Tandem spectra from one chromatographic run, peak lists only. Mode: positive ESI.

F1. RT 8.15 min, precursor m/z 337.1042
98.106/3; 121.080/4; 133.082/2; 149.098/2; 167.167/3; 170.989/3; 210.145/3; 234.142/3; 335.298/2; 337.105/100

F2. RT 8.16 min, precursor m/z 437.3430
141.127/22; 149.106/17; 177.124/14; 203.109/15; 213.140/15; 247.205/14; 279.238/15; 395.323/13; 435.390/16; 437.346/100

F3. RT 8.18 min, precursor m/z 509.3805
203.180/35; 213.156/25; 224.194/35; 229.144/100; 277.212/26; 335.241/26; 337.277/29; 339.288/29; 491.363/45; 509.374/47

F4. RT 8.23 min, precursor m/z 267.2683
251.203/100

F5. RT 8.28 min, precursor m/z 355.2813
187.122/12; 193.149/10; 239.207/18; 255.165/14; 269.270/12; 299.249/11; 314.306/14; 317.292/15; 353.360/61; 355.284/100

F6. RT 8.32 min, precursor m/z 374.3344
93.070/4; 113.085/6; 149.062/4; 149.124/5; 189.083/6; 195.119/12; 317.202/4; 356.321/8; 372.372/6; 374.336/100

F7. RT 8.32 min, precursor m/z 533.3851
121.102/11; 185.157/9; 191.080/10; 258.205/18; 277.206/10; 288.170/9; 518.476/10; 531.384/30; 531.430/14; 533.380/100

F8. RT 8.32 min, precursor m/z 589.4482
107.081/18; 255.131/18; 277.217/63; 278.220/32; 295.227/34; 306.210/17; 335.260/19; 586.455/19; 587.402/26; 589.440/100

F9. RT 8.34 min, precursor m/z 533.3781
167.141/35; 235.129/35; 240.271/29; 251.213/31; 275.197/49; 278.219/55; 320.091/31; 496.368/36; 517.398/37; 531.388/100

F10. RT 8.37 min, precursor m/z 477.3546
139.108/21; 179.108/18; 194.117/20; 195.146/20; 206.081/21; 279.233/22; 437.322/26; 437.347/18; 475.287/30; 475.346/100

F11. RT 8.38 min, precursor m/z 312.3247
152.109/4; 159.117/2; 211.164/3; 271.173/4; 275.211/3; 277.197/1; 277.225/3; 293.188/3; 295.226/1; 312.327/100

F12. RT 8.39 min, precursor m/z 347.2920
149.847/6; 171.113/14; 304.968/16; 347.291/100

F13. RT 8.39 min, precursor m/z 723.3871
117.087/28; 189.111/31; 337.108/100; 339.071/27; 563.392/25; 667.311/54; 667.341/37; 707.519/25; 721.371/37; 721.420/46

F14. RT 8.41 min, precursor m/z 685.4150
223.026/25; 249.003/45; 267.004/29; 295.013/100; 297.025/28; 313.013/44; 315.032/51; 425.145/50; 481.197/37; 483.215/25

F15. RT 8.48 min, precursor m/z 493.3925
95.080/31; 107.091/29; 143.109/32; 199.133/27; 213.153/77; 229.145/48; 321.230/27; 491.351/29; 491.423/31; 493.393/100

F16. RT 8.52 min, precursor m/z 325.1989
95.082/7; 97.104/9; 128.151/8; 135.120/6; 209.117/6; 256.269/6; 284.289/7; 323.261/12; 323.295/17; 325.202/100

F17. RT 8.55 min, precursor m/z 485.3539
193.123/5; 227.135/4; 228.179/4; 267.227/6; 278.261/7; 295.254/7; 296.262/6; 483.266/5; 483.346/17; 485.357/100

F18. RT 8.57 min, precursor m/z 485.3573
81.065/9; 109.099/8; 141.084/8; 193.122/8; 209.086/8; 211.139/12; 229.128/8; 483.340/10; 483.367/13; 485.355/100

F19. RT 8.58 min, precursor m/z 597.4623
107.088/14; 175.135/14; 215.185/14; 255.205/16; 259.242/14; 273.223/14; 327.278/16; 423.361/100; 424.369/24; 595.462/14

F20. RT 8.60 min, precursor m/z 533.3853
91.055/4; 110.099/4; 211.166/4; 277.209/6; 287.183/4; 297.210/4; 346.267/5; 515.427/4; 531.360/5; 533.382/100

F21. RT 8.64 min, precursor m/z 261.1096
211.981/5; 261.108/100

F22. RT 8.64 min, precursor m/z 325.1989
259.229/7; 267.138/3; 270.138/6; 279.181/8; 289.281/4; 308.302/5; 323.242/10; 323.307/5; 325.199/100

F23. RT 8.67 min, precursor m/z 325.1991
93.068/10; 133.103/3; 180.144/9; 267.113/4; 291.983/4; 303.083/6; 323.145/7; 323.274/9; 325.194/100

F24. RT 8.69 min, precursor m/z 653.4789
170.129/13; 337.106/65; 338.122/15; 339.293/14; 649.504/18; 650.412/16; 650.446/15; 650.505/15; 651.503/29; 653.478/100

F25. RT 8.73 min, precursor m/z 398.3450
92.059/39; 111.115/36; 117.072/71; 135.086/40; 153.023/42; 158.090/40; 232.031/38; 294.260/100; 294.281/89; 396.355/56

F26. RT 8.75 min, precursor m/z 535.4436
92.032/10; 95.087/9; 253.177/100; 255.152/9; 321.288/10; 323.264/34; 323.294/80; 324.303/15; 533.382/15; 533.432/20

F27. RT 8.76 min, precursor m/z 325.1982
111.110/6; 183.197/6; 296.263/2; 323.253/13; 323.284/19; 325.196/100

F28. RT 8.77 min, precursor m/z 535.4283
165.118/10; 211.174/10; 237.159/15; 253.181/100; 254.170/28; 323.220/10; 323.292/97; 324.296/33; 517.438/9; 532.420/9

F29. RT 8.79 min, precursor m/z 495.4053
125.071/22; 168.133/20; 194.131/21; 213.152/100; 214.150/26; 227.166/36; 323.296/70; 324.272/22; 324.297/26; 493.384/28

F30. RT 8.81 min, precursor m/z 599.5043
185.131/10; 247.214/6; 261.261/8; 273.258/6; 299.226/7; 343.343/6; 403.284/6; 488.429/6; 597.449/10; 599.502/100

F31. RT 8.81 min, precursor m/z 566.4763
152.112/18; 173.105/19; 198.186/17; 226.181/25; 264.268/44; 284.221/42; 302.233/29; 323.294/42; 549.544/19; 566.471/100

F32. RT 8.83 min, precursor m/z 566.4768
123.083/24; 226.181/67; 261.214/23; 264.268/66; 265.268/27; 269.171/24; 269.228/41; 284.143/33; 284.215/49; 566.474/100

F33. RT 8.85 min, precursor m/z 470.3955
123.098/8; 161.125/7; 297.255/10; 297.274/9; 357.318/10; 411.361/25; 429.370/100; 430.351/33; 430.382/25; 447.381/7

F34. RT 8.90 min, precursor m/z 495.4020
109.098/6; 121.101/10; 173.116/7; 213.149/100; 214.126/6; 214.158/16; 323.292/64; 324.254/10; 324.294/11; 325.309/7

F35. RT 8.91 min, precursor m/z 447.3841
206.214/32; 217.125/26; 221.143/19; 233.187/34; 403.352/19; 404.362/36; 411.342/20; 411.378/20; 445.226/100; 445.312/30

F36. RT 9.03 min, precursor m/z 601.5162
111.111/17; 149.135/19; 153.127/17; 166.087/18; 183.123/19; 365.136/21; 598.466/20; 599.424/20; 599.484/19; 601.517/100

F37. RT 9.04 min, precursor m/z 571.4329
189.093/32; 221.223/30; 298.231/27; 317.208/44; 318.173/29; 337.105/33; 551.385/28; 568.484/100; 569.357/27; 569.491/50

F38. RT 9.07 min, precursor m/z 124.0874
97.014/100

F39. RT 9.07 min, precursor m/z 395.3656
93.075/76; 109.100/82; 131.085/74; 145.109/92; 158.103/98; 159.120/83; 185.125/100; 201.169/89; 233.227/76; 262.261/90

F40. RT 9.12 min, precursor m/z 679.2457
168.132/11; 199.176/10; 269.161/11; 297.264/13; 337.100/88; 338.109/11; 365.133/100; 366.129/19; 658.540/10; 677.552/14

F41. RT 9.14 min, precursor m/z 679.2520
199.173/12; 327.082/8; 337.102/50; 338.102/11; 365.131/100; 366.142/17; 367.137/8; 676.498/12; 677.365/7; 677.515/14

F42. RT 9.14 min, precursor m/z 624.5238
213.148/36; 253.173/48; 295.262/100; 335.254/42; 573.482/26; 610.451/21; 621.437/27; 622.029/54; 622.446/38; 622.492/28

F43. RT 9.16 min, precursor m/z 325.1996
141.097/12; 172.870/4; 269.132/7; 285.926/14; 289.211/9; 323.304/10; 325.198/100

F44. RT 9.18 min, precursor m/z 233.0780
172.134/100; 188.084/65; 231.212/76

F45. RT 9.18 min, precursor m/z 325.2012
139.136/12; 141.086/8; 209.112/3; 269.092/6; 323.281/9; 325.204/100

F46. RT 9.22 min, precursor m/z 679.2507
187.135/10; 189.110/9; 200.153/9; 323.295/9; 337.100/38; 338.068/11; 338.096/11; 365.137/100; 366.141/30; 367.118/14

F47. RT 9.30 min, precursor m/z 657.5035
145.061/8; 199.984/8; 321.229/9; 323.294/13; 339.274/10; 377.284/9; 404.254/8; 654.453/11; 655.499/66; 657.503/100

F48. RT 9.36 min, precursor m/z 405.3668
163.078/26; 167.068/22; 167.102/13; 203.178/17; 249.272/37; 252.716/8; 273.719/8; 299.222/5; 405.364/100

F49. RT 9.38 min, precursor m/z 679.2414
283.261/100; 284.271/24; 337.105/74; 338.093/28; 365.069/35; 365.129/88; 366.137/28; 676.507/25; 676.602/38; 677.551/20

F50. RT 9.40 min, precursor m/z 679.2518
283.258/40; 337.105/59; 338.095/20; 365.140/100; 366.141/45; 367.149/13; 676.563/26; 676.612/21; 677.501/18; 677.619/11

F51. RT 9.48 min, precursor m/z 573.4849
123.124/6; 195.140/7; 222.166/6; 261.113/6; 277.208/7; 281.234/6; 297.243/16; 319.274/10; 365.106/6; 573.482/100

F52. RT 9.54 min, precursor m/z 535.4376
173.142/9; 253.182/78; 254.183/16; 262.246/24; 269.259/18; 323.294/100; 324.304/11; 500.490/8; 518.492/39; 519.513/14

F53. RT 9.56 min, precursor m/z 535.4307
195.132/10; 253.120/10; 253.182/100; 262.251/15; 275.191/15; 323.270/35; 323.294/31; 324.279/19; 532.496/10; 533.406/10

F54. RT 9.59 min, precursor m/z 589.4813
179.142/32; 277.215/39; 295.260/100; 296.265/21; 335.209/17; 335.254/68; 336.261/22; 586.449/17; 587.455/23; 589.481/54

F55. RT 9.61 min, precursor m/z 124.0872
123.056/4; 123.098/12; 123.973/6; 124.087/100

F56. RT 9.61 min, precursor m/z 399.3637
115.078/11; 124.995/19; 125.097/15; 147.108/10; 159.117/12; 177.125/18; 303.293/9; 379.388/11; 397.351/19; 399.358/100

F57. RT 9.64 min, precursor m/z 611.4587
248.172/59; 313.278/82; 319.234/52; 335.256/82; 357.227/69; 447.250/55; 505.352/69; 591.497/72; 609.414/100; 609.517/78

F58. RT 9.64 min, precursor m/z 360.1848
105.033/11; 163.077/100; 167.038/5; 221.120/13; 231.132/6

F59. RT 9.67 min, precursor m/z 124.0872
123.662/4; 124.087/100; 124.127/2; 124.246/4; 124.456/3

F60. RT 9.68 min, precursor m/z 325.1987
87.125/6; 262.116/7; 267.142/16; 269.123/17; 279.908/14; 280.217/17; 297.115/10; 303.918/13; 306.256/9; 325.196/100

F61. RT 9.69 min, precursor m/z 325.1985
235.909/21; 238.869/23; 259.904/18; 279.909/11; 309.146/9; 325.196/100

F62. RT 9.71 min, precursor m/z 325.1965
207.147/10; 215.878/14; 243.882/6; 261.895/12; 269.113/10; 304.081/9; 323.167/10; 325.194/100

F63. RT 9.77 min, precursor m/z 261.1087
243.164/100

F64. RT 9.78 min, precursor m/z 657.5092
335.216/14; 336.250/17; 350.252/12; 375.244/12; 377.273/13; 569.412/37; 570.409/17; 639.465/15; 655.491/14; 657.504/100

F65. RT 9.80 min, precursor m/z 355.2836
105.027/51; 108.112/19; 168.124/100; 233.170/32; 254.090/25; 286.054/77; 335.212/61; 353.140/60; 353.303/61

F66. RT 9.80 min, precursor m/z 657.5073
252.261/15; 265.273/14; 300.285/12; 309.271/15; 315.345/14; 472.327/14; 487.360/14; 637.517/14; 655.490/20; 657.510/100

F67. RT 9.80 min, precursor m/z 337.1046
336.766/1; 336.981/1; 337.106/100; 337.163/3

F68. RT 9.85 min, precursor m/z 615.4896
95.084/6; 283.271/9; 317.249/6; 323.281/7; 357.328/6; 577.491/6; 613.399/7; 613.456/16; 613.490/23; 615.492/100

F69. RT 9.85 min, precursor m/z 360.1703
105.011/5; 105.034/23; 111.118/11; 163.072/100; 164.075/15; 334.961/3

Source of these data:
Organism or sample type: Homo sapiens
Acquired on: maXis
Sample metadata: method: reverse phase C18, positive ESI, maXis II; treatment: decomposition of donor body outdoors; extract: 80% methanol; material: skin swab; clinical group: deceased
Dataset: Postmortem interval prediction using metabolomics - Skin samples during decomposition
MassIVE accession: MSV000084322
